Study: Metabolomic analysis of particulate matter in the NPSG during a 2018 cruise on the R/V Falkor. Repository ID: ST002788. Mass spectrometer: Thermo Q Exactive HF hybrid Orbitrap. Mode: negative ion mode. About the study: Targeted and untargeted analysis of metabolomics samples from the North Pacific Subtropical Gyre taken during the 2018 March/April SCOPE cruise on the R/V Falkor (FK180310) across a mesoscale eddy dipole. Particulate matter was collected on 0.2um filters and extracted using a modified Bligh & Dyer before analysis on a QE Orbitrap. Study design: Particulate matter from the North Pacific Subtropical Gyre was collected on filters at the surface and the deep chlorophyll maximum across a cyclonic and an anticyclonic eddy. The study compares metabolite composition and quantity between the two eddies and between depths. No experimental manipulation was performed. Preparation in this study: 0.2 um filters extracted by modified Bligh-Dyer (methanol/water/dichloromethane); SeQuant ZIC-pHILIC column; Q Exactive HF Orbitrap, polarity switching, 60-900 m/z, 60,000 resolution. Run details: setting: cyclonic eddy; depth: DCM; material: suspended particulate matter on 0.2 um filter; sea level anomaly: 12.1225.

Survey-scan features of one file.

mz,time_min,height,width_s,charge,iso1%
630.834,21.21,3.2e5,36,-,-
725.808,21.21,3.0e5,5,-,-
394.851,21.21,2.6e5,8,-,-
449.861,21.21,2.5e5,21,-,-
60.947,21.21,2.3e5,28,-,-
576.822,21.21,2.1e5,12,-,-
180.926,21.21,2.1e5,21,-,-
163.062,21.22,7.3e5,8,-,-
139.993,21.22,6.1e5,31,-,-
150.066,21.22,6.0e5,5,-,-
873.379,21.22,5.9e5,10,-,-
855.726,21.22,5.8e5,22,-,-
66.009,21.22,5.6e5,17,-,-
71.982,21.22,5.6e5,23,-,-
121.040,21.22,5.0e5,18,-,-
561.321,21.22,3.7e5,18,-,-
147.067,21.22,3.6e5,29,-,-
808.758,21.22,3.4e5,6,-,-
111.019,21.22,3.2e5,7,-,-
69.008,21.22,3.2e5,7,-,-
177.946,21.22,3.1e5,10,-,-
695.465,21.22,2.3e5,8,-,-
716.758,21.22,2.0e5,9,-,-
131.035,21.24,7.2e5,6,-,-
795.404,21.24,4.2e5,20,-,-
133.040,21.24,4.1e5,6,-,-
704.768,21.24,3.6e5,4,-,-
538.334,21.24,3.1e5,21,-,-
860.383,21.24,3.0e5,11,-,-
482.872,21.24,2.8e5,5,-,-
692.782,21.24,2.6e5,57,-,-
187.062,21.24,2.6e5,6,-,-
591.818,21.24,2.3e5,10,-,-
454.352,21.25,7.3e5,27,-,-
825.228,21.25,7.1e5,21,-,-
789.780,21.25,6.9e5,4,-,-
557.842,21.25,6.6e5,25,-,-
112.985,21.25,4.9e5,18,-,-
621.286,21.25,3.4e5,19,-,-
653.319,21.25,2.9e5,9,-,-
489.854,21.25,2.2e5,6,-,-
711.433,21.27,6.1e5,11,-,-
732.763,21.27,5.1e5,21,-,-
534.816,21.27,3.5e5,17,-,-
768.084,21.27,3.4e5,16,-,-
843.382,21.27,3.0e5,15,-,-
167.988,21.27,2.8e5,17,-,-
237.932,21.27,2.4e5,31,-,-
626.130,21.27,2.0e5,13,-,-
710.272,21.27,1.9e5,12,-,-
246.942,21.28,4.2e5,27,-,-
286.891,21.28,2.6e5,5,-,-
139.975,21.28,2.3e5,7,-,-
646.791,21.29,5.7e5,26,-,-
310.935,21.29,4.5e5,54,-,-
61.027,21.29,2.6e5,46,-,-
277.925,21.31,6.4e5,85,-,-
661.451,21.31,6.3e5,28,-,-
738.113,21.31,5.8e5,33,-,-
719.431,21.31,5.6e5,22,-,-
523.860,21.31,5.2e5,21,-,-
420.878,21.31,4.6e5,29,-,-
114.935,21.31,2.9e5,32,-,-
378.874,21.31,2.3e5,16,-,-
790.075,21.32,5.0e5,5,-,-
811.763,21.32,4.5e5,21,-,-
179.986,21.32,2.6e5,11,-,-
80.964,21.32,1.9e5,7,-,-
832.714,21.34,6.7e5,39,-,-
758.785,21.34,6.5e5,19,-,-
878.210,21.34,3.8e5,37,-,-
138.066,21.34,3.6e5,10,-,-
90.009,21.34,3.5e5,19,-,-
800.731,21.34,3.4e5,6,-,-
717.787,21.34,3.4e5,26,-,-
394.929,21.34,3.0e5,25,-,-
187.955,21.34,2.9e5,41,-,-
309.951,21.35,6.3e5,78,-,-
389.385,21.35,3.4e5,16,-,-
164.977,21.35,2.0e5,8,-,-
186.972,21.35,1.9e5,11,-,-
82.974,21.35,1.8e5,14,-,-
655.289,21.37,7.0e5,30,-,-
683.776,21.37,6.6e5,28,-,-
674.269,21.37,4.5e5,15,-,-
576.801,21.37,3.9e5,10,-,-
644.299,21.37,3.8e5,15,-,-
315.902,21.37,3.5e5,16,-,-
825.396,21.37,3.4e5,18,-,-
694.266,21.37,3.1e5,6,-,-
445.890,21.37,2.9e5,18,-,-
355.921,21.37,2.9e5,26,-,-
246.904,21.37,2.7e5,10,-,-
695.308,21.37,2.5e5,14,-,-
227.412,21.37,2.5e5,5,-,-
527.330,21.38,5.4e5,11,2,75
754.753,21.38,4.4e5,11,-,-
817.397,21.38,4.0e5,25,-,-
704.764,21.38,3.9e5,8,-,-
325.904,21.38,3.5e5,12,-,-
81.990,21.38,3.3e5,38,-,-
250.940,21.38,3.3e5,86,-,-
727.251,21.38,3.0e5,15,-,-
708.769,21.38,2.8e5,13,-,-
73.028,21.38,2.6e5,25,-,-
61.017,21.38,2.2e5,13,-,-
354.893,21.38,2.1e5,6,-,-
699.774,21.40,6.2e5,33,-,-
739.429,21.40,5.6e5,18,-,-
710.118,21.40,5.5e5,31,-,-
730.786,21.40,5.5e5,10,-,-
704.108,21.40,4.2e5,23,-,-
589.831,21.40,4.1e5,21,-,-
354.936,21.40,3.9e5,23,-,-
288.965,21.40,3.3e5,11,-,-
745.439,21.40,2.9e5,12,-,-
780.233,21.40,2.8e5,6,-,-
460.901,21.40,2.7e5,14,-,-
433.868,21.40,2.1e5,12,-,-
688.766,21.41,4.8e5,14,-,-
399.884,21.41,4.3e5,17,-,-
273.954,21.41,4.3e5,26,-,-
720.769,21.41,4.3e5,12,-,-
416.900,21.41,3.9e5,71,-,-
273.925,21.41,2.7e5,10,-,-
717.290,21.41,2.4e5,4,-,-
611.327,21.41,2.3e5,4,-,-
695.465,21.43,5.7e5,5,-,-
708.270,21.43,5.1e5,8,-,-
454.853,21.43,5.0e5,28,-,-
676.111,21.43,4.8e5,13,-,-
504.860,21.43,4.7e5,4,-,-
376.907,21.43,4.3e5,26,-,-
825.061,21.43,4.2e5,30,-,-
379.918,21.43,2.7e5,26,-,-
800.731,21.43,2.3e5,5,-,-
160.949,21.44,7.4e5,89,-,-
860.047,21.44,6.6e5,9,-,-
852.714,21.44,6.0e5,7,-,-
724.087,21.44,5.3e5,11,-,-
822.754,21.44,5.3e5,33,-,-
146.979,21.44,4.4e5,47,-,-
761.252,21.44,4.3e5,13,-,-
757.748,21.44,4.0e5,13,-,-
60.967,21.44,3.7e5,18,-,-
293.920,21.44,3.4e5,33,-,-
860.383,21.44,3.0e5,7,-,-
482.872,21.44,2.6e5,5,-,-
272.901,21.44,2.3e5,6,-,-
606.789,21.44,1.9e5,19,-,-
61.017,21.44,1.9e5,7,-,-
727.783,21.46,6.9e5,23,-,-
717.446,21.46,5.7e5,9,-,-
124.982,21.46,5.2e5,88,-,-
759.408,21.46,5.0e5,9,-,-
767.752,21.46,4.4e5,6,-,-
409.382,21.46,4.0e5,21,-,-
803.071,21.46,4.0e5,34,-,-
124.971,21.46,3.3e5,33,-,-
886.726,21.46,3.1e5,30,-,-
469.859,21.46,3.0e5,10,-,-
418.841,21.46,2.9e5,8,-,-
378.906,21.46,2.7e5,20,-,-
568.304,21.46,2.5e5,19,-,-
591.316,21.46,2.5e5,8,-,-
461.886,21.46,2.5e5,9,-,-
139.975,21.46,2.4e5,10,-,-
697.281,21.46,2.4e5,13,-,-
874.703,21.46,2.3e5,5,-,-
458.832,21.46,2.0e5,13,-,-
754.419,21.47,6.9e5,24,-,-
270.943,21.47,4.7e5,13,-,-
507.335,21.47,3.5e5,11,-,-
630.833,21.47,3.5e5,11,-,-
569.813,21.47,2.7e5,18,-,-
704.767,21.49,4.3e5,6,-,-
545.819,21.49,4.3e5,24,-,-
376.371,21.49,4.0e5,23,-,-
702.099,21.49,3.2e5,8,-,-
157.123,21.49,2.0e5,13,-,-
363.896,21.49,2.0e5,4,-,-
116.958,21.50,5.7e5,12,-,-
760.089,21.50,5.5e5,5,-,-
737.418,21.50,5.5e5,4,-,-
641.825,21.50,4.8e5,36,-,-
227.416,21.50,3.7e5,44,-,-
288.896,21.50,2.8e5,22,-,-
312.876,21.50,2.4e5,6,-,-
